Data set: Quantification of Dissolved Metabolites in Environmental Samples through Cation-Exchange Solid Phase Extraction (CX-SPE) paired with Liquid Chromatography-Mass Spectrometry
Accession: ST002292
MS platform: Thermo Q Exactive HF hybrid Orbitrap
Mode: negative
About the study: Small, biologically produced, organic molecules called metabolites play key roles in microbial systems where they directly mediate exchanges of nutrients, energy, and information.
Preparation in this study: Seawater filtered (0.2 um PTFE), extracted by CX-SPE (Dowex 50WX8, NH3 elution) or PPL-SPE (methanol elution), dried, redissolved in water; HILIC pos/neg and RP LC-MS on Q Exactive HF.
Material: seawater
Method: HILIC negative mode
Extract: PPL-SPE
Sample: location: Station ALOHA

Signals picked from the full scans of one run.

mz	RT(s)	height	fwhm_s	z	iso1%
169.052	446	3.2e5	4	-	-
152.046	446	3.2e5	4	-	-
193.073	446	3.2e5	7	-	-
199.062	446	3.0e5	5	-	-
246.058	446	3.0e5	350	-	-
242.105	446	3.0e5	6	-	-
119.061	446	3.0e5	4	-	-
61.987	451	2.4e6	6	-	-
121.051	453	1.1e6	4	-	-
66.009	453	4.1e5	4	-	-
122.035	453	4.1e5	4	-	-
173.083	453	3.5e5	4	-	-
135.067	453	3.2e5	4	-	-
175.062	453	3.1e5	4	-	-
61.987	461	2.5e6	9	-	-
61.987	472	2.5e6	20	-	-
132.056	472	1.6e6	6	-	-
121.051	472	1.1e6	4	-	-
171.067	472	7.3e5	4	-	-
131.035	472	6.2e5	6	-	-
133.051	472	6.2e5	5	-	-
118.040	472	5.9e5	6	-	-
147.067	472	4.2e5	5	-	-
122.035	472	3.5e5	5	-	-
175.062	472	3.4e5	6	-	-
173.083	472	3.0e5	5	-	-
90.009	472	3.0e5	5	-	-
200.094	472	3.0e5	5	-	-
154.947	476	1.1e6	63	-	-
170.996	476	4.8e5	158	-	-
208.935	476	3.9e5	39	-	-
232.925	476	3.3e5	58	-	-
172.957	477	2.3e6	63	-	-
121.051	488	7.6e5	7	-	-
82.040	488	7.6e5	29	-	-
173.083	488	3.3e5	4	-	-
330.862	489	6.1e5	8	1	16
252.885	490	1.3e6	29	-	-
68.013	492	6.3e5	7	-	-
65.997	492	3.8e5	8	-	-
122.035	492	3.4e5	8	-	-
66.009	492	3.3e5	7	-	-
301.889	494	4.6e5	18	-	-
140.918	497	3.5e6	20	1	2
358.874	497	7.8e5	14	-	-
216.898	497	6.2e5	14	-	-
303.887	497	5.2e5	10	-	-
80.916	498	5.9e7	18	-	-
78.918	498	5.1e7	18	-	-
356.876	498	8.0e5	14	-	-
180.827	498	4.1e5	20	-	-
218.896	498	1.2e6	15	1	4
182.825	498	7.5e5	21	-	-
61.001	498	4.9e5	26	-	-
301.684	498	4.7e5	20	-	-
160.842	498	4.0e5	14	-	-
184.823	498	3.5e5	20	-	-
100.985	499	3.4e5	160	-	-
290.007	499	3.1e5	18	-	-
130.040	500	6.7e5	6	1	10
131.035	500	6.1e5	6	-	-
133.051	500	5.9e5	4	-	-
157.051	500	5.6e5	6	-	-
222.765	500	5.5e5	8	-	-
224.763	500	3.8e5	8	-	-
90.009	500	3.5e5	6	-	-
173.083	500	3.1e5	4	-	-
61.996	501	4.3e5	557	-	-
305.680	502	3.2e5	19	-	-
254.882	503	1.5e6	28	-	-
303.682	503	5.9e5	20	-	-
61.987	508	1.6e6	6	-	-
332.860	509	6.6e5	10	1	15
330.862	509	5.9e5	11	1	14
61.987	515	2.0e6	8	-	-
172.957	524	2.8e6	27	-	-
96.976	526	9.1e5	64	-	-
61.987	527	2.2e6	21	-	-
173.957	527	3.0e5	28	1	19
154.947	527	1.3e6	28	-	-
96.969	543	3.3e5	6	-	-
288.910	543	4.4e5	15	-	-
169.834	548	4.5e5	41	-	-
61.987	549	1.2e6	8	-	-
167.836	549	3.6e5	45	-	-
197.808	554	7.7e6	4	-	-
107.035	554	3.4e6	5	-	-
80.916	554	2.9e6	4	-	-
132.056	554	2.3e6	4	1	7
78.918	554	2.2e6	4	-	-
121.051	554	1.5e6	4	-	-
131.036	554	1.0e6	4	-	-
171.067	554	9.9e5	4	1	8
91.029	554	9.2e5	15	-	-
118.040	554	8.5e5	4	-	-
133.051	554	8.2e5	4	-	-
157.051	554	8.1e5	4	-	-
130.040	554	7.9e5	6	-	-
159.067	554	7.6e5	4	-	-
90.009	554	7.3e5	4	-	-
122.035	554	6.3e5	3	-	-
147.067	554	5.5e5	4	-	-
66.009	554	5.0e5	4	-	-
173.083	554	4.8e5	4	-	-
175.062	554	4.7e5	4	-	-
198.078	554	3.7e5	4	-	-
144.056	554	3.7e5	4	-	-
172.062	554	3.5e5	4	-	-
146.072	554	3.3e5	4	-	-
189.078	554	3.2e5	7	-	-
200.094	554	3.1e5	4	-	-
187.097	556	7.8e5	10	1	11
134.894	557	3.5e5	45	-	-
61.987	563	2.1e6	13	-	-
210.932	563	2.1e6	48	-	-
209.934	563	4.8e5	48	-	-
170.996	563	4.6e5	38	-	-
160.841	565	1.7e6	7	-	-
80.916	565	1.6e6	4	-	-
162.839	565	1.6e6	7	-	-
78.918	565	1.4e6	4	-	-
132.867	565	9.3e5	44	-	-
134.864	565	5.8e5	46	-	-
66.009	565	5.2e5	4	-	-
122.035	565	4.2e5	7	-	-
173.083	565	3.9e5	4	-	-
223.029	568	3.4e5	35	-	-
208.935	569	4.9e6	48	-	-
225.026	569	3.6e5	35	-	-
257.940	570	3.8e5	49	-	-
312.909	574	7.6e5	25	1	24
196.065	575	1.5e6	39	-	-
128.998	578	5.1e5	32	-	-
130.995	578	3.5e5	32	-	-
246.058	582	4.8e6	37	-	-
96.969	582	2.3e6	30	1	1
248.055	582	1.7e6	37	1	7
330.920	582	1.1e6	22	1	26
329.923	582	3.1e5	21	-	-
92.927	584	3.6e6	28	-	-
61.987	584	3.2e6	24	-	-
72.942	584	5.8e5	28	-	-
94.924	585	2.5e6	28	-	-
258.922	585	6.1e5	21	-	-
96.921	585	4.6e5	26	-	-
247.061	585	3.2e5	39	-	-
98.966	586	9.4e5	29	-	-
70.945	586	7.5e5	27	-	-
126.904	588	4.9e5	62	-	-
286.913	589	1.1e6	28	-	-
91.029	591	8.7e5	6	-	-
105.045	591	4.2e5	20	-	-
61.987	592	2.2e6	7	-	-
166.054	594	1.3e7	76	1	6
61.987	598	2.1e6	13	-	-
168.050	604	5.7e5	71	-	-
128.032	613	1.6e6	10	1	3
107.035	616	3.8e6	5	1	5
61.987	616	2.8e6	26	-	-
132.056	616	2.3e6	4	-	-
121.051	616	1.6e6	4	1	4
145.051	616	1.4e6	4	1	8
91.029	616	1.3e6	44	-	-
80.916	616	1.2e6	5	-	-
82.040	616	1.0e6	9	-	-
131.035	616	1.0e6	4	1	8
66.009	616	9.7e5	4	-	-
78.918	616	9.5e5	4	-	-
148.051	616	8.8e5	5	1	10
171.067	616	8.8e5	5	1	12
120.056	616	8.5e5	7	-	-
157.051	616	8.2e5	4	-	-
133.051	616	8.1e5	4	-	-
136.051	616	7.8e5	5	1	9
246.058	616	7.5e5	5	-	-
134.035	616	7.5e5	4	-	-
163.062	616	7.3e5	5	1	8
92.024	616	7.3e5	5	-	-
118.040	616	7.3e5	5	-	-
159.067	616	7.1e5	4	1	13
122.035	616	6.8e5	5	-	-
90.009	616	6.7e5	4	-	-
105.045	616	6.7e5	15	-	-
147.067	616	6.1e5	4	-	-
173.082	616	5.5e5	9	-	-
175.062	616	5.2e5	5	-	-
96.969	616	5.0e5	5	-	-
132.867	616	4.9e5	5	-	-
186.078	616	4.7e5	9	1	12
108.019	616	4.6e5	4	-	-
162.067	616	4.3e5	4	-	-
189.078	616	4.1e5	5	-	-
198.078	616	3.7e5	4	-	-
95.024	616	3.6e5	5	-	-
172.062	616	3.6e5	4	-	-
202.073	616	3.2e5	5	-	-
177.078	616	3.2e5	9	-	-
134.864	616	3.2e5	5	-	-
179.057	616	3.2e5	4	-	-
92.927	616	3.1e5	5	-	-
93.008	616	3.1e5	4	-	-
200.094	616	3.1e5	4	-	-
135.067	616	3.0e5	5	-	-
80.964	627	6.2e5	57	-	-
61.001	629	4.3e5	42	-	-
129.018	637	5.3e5	15	1	7
122.035	637	4.4e5	17	-	-
100.985	644	3.9e5	69	-	-
195.051	647	3.1e5	26	1	10
95.979	650	1.4e6	206	-	-
61.987	654	2.1e6	8	-	-
155.009	654	3.3e5	13	-	-
61.987	663	1.9e6	11	-	-
135.944	669	6.0e5	95	-	-
61.987	670	2.1e6	26	-	-
94.980	673	2.6e7	217	-	-
76.969	673	4.3e6	208	-	-
77.968	676	3.1e5	176	-	-
106.040	676	8.4e6	25	1	6
83.024	676	1.9e6	13	-	-
91.029	676	1.2e6	24	1	7
65.013	676	8.2e5	8	-	-
131.036	676	7.0e5	21	-	-
68.013	676	6.0e5	13	-	-
82.029	676	5.6e5	12	-	-
81.045	676	4.7e5	25	-	-
150.067	676	4.6e5	12	1	9
123.055	676	4.6e5	27	1	10
122.035	676	3.9e5	13	1	9
107.024	676	3.7e5	13	-	-
66.009	676	3.6e5	12	-	-
65.997	676	3.1e5	12	-	-
351.042	689	1.8e6	20	1	11
61.001	695	4.2e5	122	-	-
165.019	696	1.6e6	28	1	8
121.029	697	5.7e5	31	-	-
61.987	703	1.9e6	17	-	-
173.957	710	5.3e5	148	-	-
80.964	713	6.3e5	37	-	-
61.987	716	2.2e6	5	-	-
133.051	719	3.2e5	36	-	-
61.987	724	2.1e6	11	-	-
174.954	725	3.4e5	144	-	-
122.035	726	3.7e5	11	-	-
66.009	726	3.7e5	6	-	-
232.925	727	9.2e5	59	-	-
172.957	728	5.0e6	155	1	1
214.071	728	1.7e6	705	-	-
154.947	729	2.4e6	148	-	-
353.150	761	4.0e6	12	1	1
91.029	761	9.6e5	49	-	-
82.040	761	5.4e5	282	-	-
66.009	761	3.6e5	4	-	-
122.035	761	3.5e5	4	1	12
389.127	762	5.5e5	12	-	-
352.147	762	5.0e5	11	-	-
416.146	762	3.2e5	11	-	-
61.987	763	1.9e6	12	-	-
147.029	763	4.7e5	33	-	-
121.043	765	8.0e6	11	1	4
77.053	765	6.4e5	11	-	-
117.018	767	1.2e6	12	1	4
171.016	768	8.0e5	11	1	4
122.035	769	3.3e5	9	-	-
61.987	777	1.8e6	8	-	-
61.987	781	1.7e6	10	-	-
100.985	781	4.7e5	136	-	-
135.944	783	5.5e5	112	-	-
126.904	789	5.1e5	10	-	-
61.987	790	1.6e6	5	-	-
96.959	790	4.3e5	12	-	-
122.967	799	3.4e5	263	-	-
80.964	804	6.2e5	228	-	-
120.056	805	5.4e5	35	-	-
122.035	805	3.4e5	19	1	8
133.013	808	2.2e6	27	1	5
61.987	808	1.7e6	17	-	-
61.987	812	1.9e6	12	-	-
122.035	814	3.4e5	10	-	-
131.035	819	6.0e5	27	-	-
118.040	819	4.5e5	77	1	9
90.009	819	3.7e5	15	-	-
122.035	819	3.1e5	16	1	7
100.985	825	4.2e5	91	-	-
228.932	826	3.7e5	174	-	-
61.987	828	1.7e6	12	-	-
162.959	831	3.4e5	191	-	-
120.056	847	5.4e5	36	1	7
122.035	847	4.2e5	21	-	-
61.987	849	1.5e6	8	-	-
61.987	854	1.4e6	4	-	-
61.987	857	1.4e6	4	-	-
122.035	867	3.1e5	7	-	-
61.987	868	1.4e6	10	-	-
120.056	874	4.7e5	18	-	-
122.035	875	3.5e5	8	1	6
120.056	878	4.1e5	4	-	-
88.987	882	3.6e6	9	1	2
252.915	882	6.7e5	4	-	-
96.976	886	1.2e6	12	-	-
96.941	886	8.5e5	7	-	-
218.905	886	7.1e5	9	-	-
409.002	886	5.2e5	12	-	-
308.048	886	4.3e5	15	-	-
96.713	886	3.3e5	7	-	-
97.958	887	4.1e6	12	-	-
174.937	887	1.3e6	18	-	-
61.001	887	8.4e5	13	-	-
176.916	887	7.8e5	9	-	-
314.877	887	7.6e5	9	-	-
61.996	887	6.7e5	18	-	-
236.884	887	5.0e5	11	-	-
96.959	888	5.1e8	12	1	0
194.927	888	8.9e7	11	1	0
79.956	888	3.0e6	12	-	-
157.015	888	5.5e5	706	-	-
226.054	888	4.8e5	705	-	-
216.909	889	7.1e6	10	-	-
61.995	889	7.0e6	21	-	-
62.996	889	5.6e6	28	-	-
195.927	889	1.4e6	10	-	-
96.942	889	1.0e6	10	-	-
254.895	889	4.5e5	13	-	-
136.939	889	3.1e5	16	-	-
118.941	890	5.0e6	17	-	-
120.056	890	6.2e5	70	-	-
90.009	890	5.6e5	7	-	-
93.008	890	4.3e5	14	-	-
176.997	890	3.6e5	8	-	-
91.029	891	1.0e6	5	-	-
118.040	891	4.7e5	70	-	-
95.951	891	3.6e5	15	-	-
97.206	892	3.9e5	13	-	-
61.115	893	3.4e5	13	-	-
61.987	894	1.7e6	27	-	-
65.013	894	1.3e6	10	-	-
66.009	894	5.8e5	10	-	-
61.017	895	4.1e5	6	-	-
82.029	897	5.1e5	54	-	-
61.001	898	5.3e5	10	-	-
252.915	899	1.0e6	5	-	-
270.926	900	3.5e5	5	-	-
61.987	902	1.6e6	21	-	-
95.979	904	6.8e5	101	-	-
154.947	911	5.4e5	112	-	-
172.957	912	1.1e6	110	-	-
96.976	912	4.4e5	19	-	-
122.035	914	4.7e5	30	1	7
96.976	919	4.2e5	34	-	-
61.987	922	1.4e6	14	-	-
122.035	926	4.2e5	25	-	-
61.987	945	1.5e6	19	-	-
95.979	945	5.5e5	107	-	-
135.944	945	5.4e5	90	1	5
175.024	945	3.1e5	10	-	-
122.035	950	3.7e5	6	-	-
61.987	955	1.4e6	10	-	-
61.001	955	3.6e5	41	-	-
61.987	964	1.3e6	7	-	-
116.928	972	2.7e6	29	-	-
194.906	972	1.7e6	27	-	-
134.894	972	3.2e5	28	-	-
96.976	973	3.7e5	23	-	-
117.928	973	3.2e5	15	1	9
120.056	983	5.4e5	28	-	-
61.987	989	1.4e6	26	-	-
61.987	1009	1.2e6	15	-	-
61.987	1027	1.2e6	12	-	-
96.976	1030	3.4e5	284	-	-
61.987	1034	1.4e6	14	-	-
136.051	1035	7.2e5	23	-	-
120.056	1035	6.0e5	53	-	-
122.035	1035	5.9e5	28	-	-
92.024	1040	8.1e5	80	-	-
122.035	1040	6.4e5	8	-	-
105.045	1040	6.1e5	57	-	-
130.040	1050	5.6e5	49	-	-
61.987	1052	1.3e6	10	-	-
61.987	1065	1.3e6	14	-	-
116.928	1065	4.1e5	39	-	-
136.051	1066	6.5e5	35	-	-
134.035	1066	6.1e5	82	-	-
61.001	1067	3.7e5	47	-	-
122.035	1071	6.0e5	45	-	-
81.045	1071	5.2e5	38	-	-
61.987	1072	1.3e6	10	-	-
61.987	1096	1.3e6	8	-	-
118.040	1096	6.0e5	86	-	-
80.964	1096	5.8e5	125	-	-
90.009	1096	4.9e5	20	-	-
95.979	1098	4.9e5	53	-	-
66.009	1101	4.5e5	9	-	-
61.987	1106	1.3e6	9	-	-
92.024	1108	7.8e5	20	-	-
120.056	1108	7.8e5	82	-	-
82.029	1108	6.8e5	141	-	-
61.987	1110	1.4e6	20	-	-
121.051	1113	7.8e5	85	-	-
186.078	1113	3.4e5	268	-	-
95.024	1125	4.8e5	84	-	-
